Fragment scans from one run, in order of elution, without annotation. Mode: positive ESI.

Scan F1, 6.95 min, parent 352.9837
352.9847 55
291.2492 37
276.8705 23
274.9791 51
201.0574 33
139.0153 34
127.0325 100
102.0634 31
101.0602 81
59.0500 38

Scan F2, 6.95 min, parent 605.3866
605.3875 100
491.1929 1
250.1370 1
99.9933 1
92.1140 1
56.0334 1

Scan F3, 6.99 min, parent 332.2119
332.2124 100
304.8645 10
286.8542 4
271.2728 8
270.2699 72
269.2670 21
268.2635 8
260.8749 8
176.9892 3
98.9847 39

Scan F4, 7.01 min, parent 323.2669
323.2659 13
294.8359 26
263.2177 6
262.2141 100
256.8789 7
246.9102 7
130.9680 7
112.9578 15
101.0601 6
59.0500 22

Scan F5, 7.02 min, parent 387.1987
387.1969 61
287.1464 100
274.9527 34
263.0897 6
256.9423 7
247.0946 9
212.9529 8
149.0233 15
60.0816 13
59.0612 34

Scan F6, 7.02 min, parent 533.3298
533.3304 100
504.8815 2
487.3228 7
407.2021 1
394.6624 1
271.0851 1
164.9959 1
149.8410 1
126.8496 1
125.1446 1

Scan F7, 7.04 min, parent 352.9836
352.9844 61
291.2481 58
276.9766 26
274.9792 62
201.0571 46
139.0151 44
127.0326 100
102.0635 33
101.0602 100
59.0499 51

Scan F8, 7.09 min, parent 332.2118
332.2122 100
304.8648 9
303.8670 3
271.2726 8
270.2698 93
269.2668 23
268.2633 12
260.8747 7
176.9891 3
98.9846 36

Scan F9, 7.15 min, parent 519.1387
359.0272 12
344.9762 31
300.0623 11
299.0617 100
281.0503 11
239.0950 12
167.0555 42
149.0448 19
91.0579 28
73.0472 7

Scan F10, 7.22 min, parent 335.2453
335.2457 4
324.8353 6
306.8629 19
303.1428 6
289.1316 8
275.1963 9
274.1931 100
262.8730 16
241.9180 9
238.2164 55

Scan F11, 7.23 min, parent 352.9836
352.9835 64
291.2484 61
276.9762 23
274.9785 47
201.0568 33
139.0151 33
127.0325 94
102.0633 33
101.0601 100
59.0499 46

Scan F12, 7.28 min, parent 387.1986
387.1968 66
297.1678 5
287.1464 100
278.8684 5
274.9529 37
263.0888 7
212.9522 9
149.0232 14
60.0816 12
59.0612 37

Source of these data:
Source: Bathymodiolus gladius
Mass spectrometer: Q Exactive
Preparation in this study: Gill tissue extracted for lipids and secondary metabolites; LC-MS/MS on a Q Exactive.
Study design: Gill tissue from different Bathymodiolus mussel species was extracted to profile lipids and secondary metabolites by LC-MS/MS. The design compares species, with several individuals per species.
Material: gill tissue
Title: Bathymodiolus comp
